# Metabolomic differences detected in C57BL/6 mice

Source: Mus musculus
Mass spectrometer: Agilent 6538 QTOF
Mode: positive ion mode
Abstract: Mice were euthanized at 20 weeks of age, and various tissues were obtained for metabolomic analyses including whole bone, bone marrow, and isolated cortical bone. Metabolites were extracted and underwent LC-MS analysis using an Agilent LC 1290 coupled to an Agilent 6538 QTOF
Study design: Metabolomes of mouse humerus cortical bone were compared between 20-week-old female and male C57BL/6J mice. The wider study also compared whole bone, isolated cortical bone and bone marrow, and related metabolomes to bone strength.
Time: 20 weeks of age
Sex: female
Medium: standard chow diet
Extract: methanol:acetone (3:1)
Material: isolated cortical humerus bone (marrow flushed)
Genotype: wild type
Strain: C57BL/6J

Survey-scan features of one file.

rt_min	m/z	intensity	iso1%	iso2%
16.19	245.095	1.5e3	-	-
16.21	285.271	2.0e3	-	-
16.28	120.968	3.0e3	-	-
16.28	231.905	2.7e3	-	-
16.30	305.154	1.8e3	-	-
16.30	276.886	1.5e3	-	-
16.37	109.099	2.0e3	-	-
16.37	158.972	1.9e3	-	-
16.37	102.951	1.9e3	-	-
16.37	164.925	1.7e3	-	-
16.39	147.028	3.0e3	-	-
16.39	137.102	2.4e3	-	-
16.49	215.119	2.0e3	-	-
16.49	240.958	1.6e3	-	-
16.49	250.174	1.4e3	-	-
16.51	110.945	1.6e3	-	-
16.51	152.115	1.5e3	-	-
16.55	136.057	3.2e3	-	-
16.60	239.234	1.4e3	-	-
16.64	161.981	2.1e3	-	-
16.64	226.948	1.8e3	-	-
16.64	297.164	1.6e3	-	-
16.67	123.962	2.5e3	-	-
16.67	285.276	2.2e3	-	-
16.69	305.154	1.7e3	-	-
16.69	381.291	1.4e3	-	-
16.71	120.968	2.9e3	-	-
16.73	147.087	2.8e3	-	-
16.73	150.123	2.6e3	-	-
16.73	301.134	1.7e3	-	-
16.76	240.953	2.2e3	-	-
16.76	134.940	1.5e3	-	-
16.78	133.004	1.5e3	-	-
16.83	138.101	4.6e3	-	-
16.83	120.964	3.0e3	-	-
16.83	112.109	1.6e3	-	-
16.85	193.991	2.1e3	-	-
16.87	111.940	1.7e3	-	-
16.89	166.936	4.7e3	-	-
16.89	231.900	2.0e3	-	-
16.94	158.976	2.5e3	-	-
16.94	102.951	1.8e3	-	-
16.96	245.095	1.6e3	-	-
16.98	138.097	3.7e3	-	-
16.98	158.972	2.2e3	-	-
17.01	136.110	3.4e3	-	-
17.01	285.271	2.8e3	-	-
17.01	161.977	2.2e3	-	-
17.01	160.176	1.8e3	-	-
17.01	218.915	1.5e3	-	-
17.03	141.953	3.4e3	-	-
17.03	120.968	2.8e3	-	-
17.03	226.901	2.1e3	-	-
17.10	133.004	1.5e3	-	-
17.12	138.101	4.0e3	-	-
17.12	168.933	4.0e3	-	-
17.14	160.987	2.2e3	-	-
17.17	108.957	3.2e3	-	-
17.17	114.951	2.4e3	-	-
17.17	111.940	1.7e3	-	-
17.17	250.174	1.4e3	-	-
17.19	226.948	1.8e3	-	-
17.19	180.894	1.4e3	-	-
17.21	137.106	1.9e3	-	-
17.26	126.961	1.4e3	-	-
17.28	110.945	2.0e3	-	-
17.30	116.973	2.6e3	-	-
17.33	158.972	2.7e3	-	-
17.33	282.897	1.6e3	-	-
17.37	297.164	1.4e3	-	-
17.39	231.905	2.5e3	-	-
17.39	111.940	1.6e3	-	-
17.42	114.955	2.7e3	-	-
17.42	353.263	2.5e3	-	-
17.42	110.067	1.9e3	-	-
17.44	136.057	4.2e3	-	-
17.48	266.954	1.8e3	-	-
17.51	220.932	2.3e3	-	-
17.51	231.900	1.7e3	-	-
17.53	116.928	2.2e3	-	-
17.53	381.291	1.6e3	-	-
17.53	243.936	1.4e3	-	-
17.55	134.891	1.6e3	-	-
17.57	99.998	2.3e3	-	-
17.60	276.886	1.4e3	-	-
17.69	138.101	3.3e3	-	-
17.69	114.955	2.9e3	-	-
17.69	285.271	2.6e3	-	-
17.69	102.951	2.2e3	-	-
17.71	116.973	2.9e3	-	-
17.71	220.932	1.7e3	-	-
17.76	111.943	1.8e3	-	-
17.78	244.915	3.8e3	-	-
17.78	143.995	1.8e3	-	-
17.80	126.957	2.0e3	-	-
17.80	198.909	1.9e3	-	-
17.82	205.905	1.6e3	-	-
17.87	138.097	3.4e3	-	-
17.87	285.276	2.1e3	-	-
17.92	114.951	2.7e3	-	-
17.92	108.077	2.3e3	-	-
17.92	111.940	1.9e3	-	-
17.94	217.097	3.6e3	20	-
17.94	193.928	2.3e3	-	-
17.96	214.910	3.8e3	-	-
17.98	120.964	6.0e3	-	-
17.98	150.912	1.6e3	-	-
18.01	217.103	3.9e3	18	-
18.01	121.968	1.7e3	-	-
18.01	245.095	1.6e3	-	-
18.01	301.140	1.6e3	-	-
18.01	1559.908	1.4e3	-	-
18.05	102.937	2.4e3	-	-
18.07	193.923	2.1e3	-	-
18.14	226.901	2.4e3	-	-
18.14	183.971	1.6e3	-	-
18.17	137.106	1.8e3	-	-
18.19	140.956	8.9e3	-	-
18.21	114.088	1.5e3	-	-
18.21	110.067	1.5e3	-	-
18.23	102.937	2.2e3	-	-
18.26	142.974	3.6e3	-	-
18.26	158.976	2.1e3	-	-
18.26	240.958	2.1e3	-	-
18.26	198.909	1.7e3	-	-
18.28	150.929	1.7e3	-	-
18.30	297.164	1.7e3	-	-
18.30	210.901	1.4e3	-	-
18.32	126.961	2.6e3	-	-
18.32	204.884	1.9e3	-	-
18.32	381.291	1.5e3	-	-
18.37	158.972	2.7e3	-	-
18.37	130.155	1.7e3	-	-
18.39	217.097	4.1e3	-	-
18.39	134.887	2.6e3	-	-
18.39	193.923	2.1e3	-	-
18.39	178.024	2.0e3	-	-
18.39	173.076	1.7e3	-	-
18.44	301.134	2.0e3	-	-
18.44	143.991	1.4e3	-	-
18.46	142.970	3.2e3	-	-
18.46	305.148	1.7e3	-	-
18.46	260.880	1.5e3	-	-
18.46	236.851	1.4e3	-	-
18.48	111.943	3.0e3	-	-
18.51	240.953	2.6e3	-	-
18.55	192.937	5.9e3	-	-
18.57	181.981	6.3e3	-	-
18.60	214.915	4.3e3	-	-
18.60	137.958	2.7e3	-	-
18.62	124.963	5.3e3	-	-
18.62	162.903	1.4e3	-	-
18.64	305.154	1.4e3	-	-
18.66	172.856	1.4e3	-	-
18.69	134.887	2.8e3	-	-
18.69	158.972	2.7e3	-	-
18.69	143.995	2.0e3	-	-
18.71	244.915	3.4e3	-	-
18.71	204.884	1.7e3	-	-
18.76	230.884	6.0e3	-	-
18.76	145.925	1.4e3	-	-
18.78	102.053	4.7e3	-	-
18.78	130.998	3.3e3	-	-
18.78	138.994	3.0e3	-	-
18.78	270.912	1.8e3	-	-
18.80	215.119	2.3e3	-	-
18.80	209.978	1.7e3	-	-
18.82	136.057	4.1e3	-	-
18.82	134.891	3.6e3	-	-
18.82	266.954	1.8e3	-	-
18.82	110.067	1.5e3	-	-
18.82	231.905	1.4e3	-	-
18.85	105.008	1.6e3	-	-
18.89	158.976	2.8e3	-	-
18.91	217.097	4.1e3	-	-
18.91	178.024	2.1e3	-	-
18.94	126.124	2.0e3	-	-
18.94	172.861	1.4e3	-	-
18.96	108.957	4.8e3	-	-
18.96	148.906	2.1e3	-	-
18.96	191.938	2.0e3	-	-
18.96	133.008	1.5e3	-	-
18.96	239.234	1.4e3	-	-
18.98	110.941	6.1e3	-	-
19.01	198.909	1.7e3	-	-
19.03	175.915	3.5e3	-	-
19.03	246.857	3.2e3	-	-
19.03	420.832	1.4e3	-	-
19.05	220.932	2.1e3	-	-
19.07	123.962	8.7e3	-	-
19.07	1243.957	2.8e3	-	-
19.07	204.889	1.7e3	-	-
19.10	120.964	8.1e3	-	-
19.10	226.901	2.3e3	-	-
19.12	102.937	3.2e3	-	-
19.12	172.856	2.0e3	-	-
19.12	1559.911	1.6e3	-	-
19.12	231.900	1.6e3	-	-
19.12	243.936	1.5e3	-	-
19.14	107.947	8.3e3	-	-
19.14	217.103	3.7e3	-	-
19.14	150.933	2.5e3	-	-
19.14	208.906	2.0e3	-	-
19.16	137.962	3.6e3	-	-
19.16	134.891	3.3e3	-	-
19.16	126.961	2.0e3	-	-
19.16	110.056	1.5e3	-	-
19.19	125.091	2.1e3	-	-
19.21	210.906	1.8e3	-	-
19.21	305.154	1.4e3	-	-
19.23	158.972	3.1e3	-	-
19.25	1221.976	2.1e3	-	-
19.25	173.076	1.6e3	-	-
19.30	116.973	4.6e3	-	-
19.30	128.948	3.6e3	-	-
19.30	1521.953	1.4e3	-	-
19.32	115.956	9.2e3	-	-
19.32	114.955	4.9e3	-	-
19.35	141.957	9.4e3	-	-
19.35	220.932	2.0e3	-	-
19.37	257.242	4.9e3	-	-
19.39	208.911	2.3e3	-	-
19.41	141.953	9.8e3	-	-
19.41	120.968	9.4e3	-	-
19.41	142.974	2.9e3	-	-
19.48	217.103	4.5e3	14	-
19.48	193.923	2.8e3	-	-
19.48	342.231	1.6e3	-	-
19.50	133.924	3.8e3	-	-
19.50	132.899	3.4e3	-	-
19.50	152.901	3.3e3	-	-
19.50	285.276	2.9e3	-	-
19.50	215.119	1.8e3	-	-
19.50	231.905	1.6e3	-	-
19.53	130.998	3.3e3	-	-
19.53	133.004	1.4e3	-	-
19.53	425.210	1.4e3	-	-
19.55	111.943	2.3e3	-	-
19.57	138.097	2.0e3	-	-
19.57	172.861	1.7e3	-	-
19.62	226.948	1.5e3	-	-
19.62	110.067	1.4e3	-	-
19.64	150.933	2.4e3	-	-
19.64	1521.952	1.4e3	-	-
19.69	125.091	2.0e3	-	-
19.71	138.101	1.9e3	-	-
19.73	160.176	1.5e3	-	-
19.75	158.972	3.6e3	-	-
19.75	1259.932	2.0e3	-	-
19.75	204.889	2.0e3	-	-
19.78	135.001	1.5e3	-	-
19.80	110.056	1.6e3	-	-
19.80	204.884	1.4e3	-	-
19.82	141.953	9.6e3	-	-
19.82	139.959	1.4e3	-	-
19.85	111.940	2.5e3	-	-
19.85	161.977	2.2e3	-	-
19.85	208.906	2.0e3	-	-
19.87	267.113	1.6e3	-	-
19.94	116.928	3.7e3	-	-
19.94	226.948	1.9e3	-	-
19.96	301.140	1.6e3	-	-
19.98	138.101	1.8e3	-	-
20.00	138.097	2.4e3	-	-
20.00	267.261	1.4e3	-	-
20.03	217.097	3.9e3	-	-
20.05	130.922	3.1e3	-	-
20.05	150.912	2.0e3	-	-
20.07	158.972	3.4e3	-	-
20.09	99.998	1.6e3	-	-
20.12	148.906	1.9e3	-	-
20.12	178.024	1.5e3	-	-
20.14	120.964	7.3e3	-	-
20.14	134.891	3.1e3	-	-
20.14	193.928	2.9e3	-	-
20.14	109.099	1.8e3	-	-
20.16	201.883	2.4e3	-	-
20.16	144.990	1.6e3	-	-
20.19	134.887	2.9e3	-	-
20.19	168.933	2.2e3	-	-
20.21	285.276	2.4e3	-	-
20.21	126.965	2.0e3	-	-
20.23	133.008	1.6e3	-	-
20.28	116.973	3.9e3	-	-
20.28	149.042	2.1e3	-	-
20.28	305.239	1.5e3	-	-
20.30	168.951	2.2e3	-	-
20.34	121.968	1.6e3	-	-
20.37	143.995	1.9e3	-	-
20.37	178.024	1.4e3	-	-
20.39	142.970	2.9e3	-	-
20.46	215.119	1.9e3	-	-
20.46	172.861	1.7e3	-	-
20.48	208.906	1.4e3	-	-
20.53	297.164	1.7e3	-	-
20.55	138.101	1.9e3	-	-
20.59	217.103	4.5e3	-	-
20.59	111.943	2.2e3	-	-
20.62	193.928	3.0e3	-	-
20.62	174.143	2.7e3	-	-
20.66	158.972	3.3e3	-	-
20.66	126.961	2.3e3	-	-
20.66	150.912	1.5e3	-	-
20.69	142.974	2.8e3	-	-
20.69	134.891	2.7e3	-	-
20.69	195.909	2.4e3	-	-
20.69	126.965	2.0e3	-	-
20.69	191.938	1.5e3	-	-
20.71	217.097	4.3e3	14	-
20.71	111.940	2.3e3	-	-
20.73	215.124	1.5e3	-	-
20.75	285.276	2.1e3	-	-
20.75	110.067	1.4e3	-	-
20.78	244.915	2.7e3	-	-
20.80	190.927	1.4e3	-	-
20.84	126.961	2.2e3	-	-
20.87	143.995	1.4e3	-	-
20.89	100.953	7.8e3	-	-
20.89	164.992	2.9e3	-	-
20.89	125.984	2.5e3	-	-
20.89	148.906	1.9e3	-	-
20.89	138.097	1.9e3	-	-
20.89	110.056	1.5e3	-	-
20.91	150.123	1.6e3	-	-
20.96	123.966	5.8e3	-	-
20.96	193.923	2.5e3	-	-
20.98	120.964	6.1e3	-	-
20.98	142.974	3.4e3	-	-
20.98	178.024	1.7e3	-	-
20.98	128.069	1.6e3	-	-
21.00	130.998	4.1e3	-	-
21.00	244.910	2.7e3	-	-
21.00	240.958	1.6e3	-	-
21.00	223.088	1.4e3	-	-
21.03	114.955	3.4e3	-	-
21.03	158.976	2.9e3	-	-
21.03	126.965	2.3e3	-	-
21.05	176.926	4.0e3	-	-
21.05	117.931	2.9e3	-	-
21.05	215.119	1.9e3	-	-
21.07	111.943	2.2e3	-	-
21.07	305.154	1.6e3	-	-
21.07	150.912	1.5e3	-	-
21.09	111.940	2.3e3	-	-
21.09	164.992	2.0e3	-	-
21.09	138.101	1.8e3	-	-
21.12	168.951	2.6e3	-	-
21.14	214.915	3.2e3	-	-
21.16	198.909	1.4e3	-	-
21.21	146.077	2.9e3	-	-
21.21	149.901	2.1e3	-	-
21.23	277.210	1.5e3	-	-
21.25	381.291	1.7e3	-	-
21.25	137.102	1.5e3	-	-
21.28	425.210	1.7e3	-	-
21.30	285.271	3.8e3	-	-
21.30	413.261	3.5e3	38	-
21.30	114.955	2.0e3	-	-
21.30	149.042	1.9e3	-	-
21.32	285.276	3.9e3	-	-
21.32	269.129	1.7e3	-	-
21.37	137.106	1.4e3	-	-
21.37	250.174	1.4e3	-	-
21.39	120.968	2.2e3	-	-
21.41	305.154	2.1e3	-	-
21.43	217.097	5.4e3	-	-
21.43	301.134	1.9e3	-	-
21.48	115.956	1.8e3	-	-
21.48	114.951	1.6e3	-	-
21.48	289.155	1.4e3	-	-
21.53	111.940	1.6e3	-	-
21.55	142.970	1.6e3	-	-
21.59	245.095	1.6e3	-	-
21.62	114.955	1.5e3	-	-
21.64	353.263	3.6e3	-	-
21.66	291.187	1.6e3	-	-
21.73	111.943	1.8e3	-	-
21.75	217.097	5.4e3	-	-
21.75	142.945	2.3e3	-	-
21.75	126.957	2.0e3	-	-
21.75	267.113	1.9e3	-	-
21.77	158.959	2.1e3	-	-
21.80	285.276	1.9e3	-	-
21.87	335.872	2.2e3	-	-
21.93	148.110	2.1e3	-	-
21.93	297.164	1.7e3	-	-
21.96	395.830	1.8e3	-	-
21.98	334.879	2.0e3	-	-
22.00	621.746	2.0e3	-	-
22.00	249.904	1.9e3	-	-
22.00	366.816	1.5e3	-	-
22.00	453.786	1.5e3	-	-
22.00	419.855	1.4e3	-	-
22.02	308.853	5.3e3	-	-
22.02	368.811	2.5e3	-	-
22.02	362.897	2.3e3	-	-
22.02	505.829	2.3e3	-	-
22.02	252.893	1.9e3	-	-
22.02	563.787	1.9e3	-	-
22.02	451.788	1.8e3	-	-
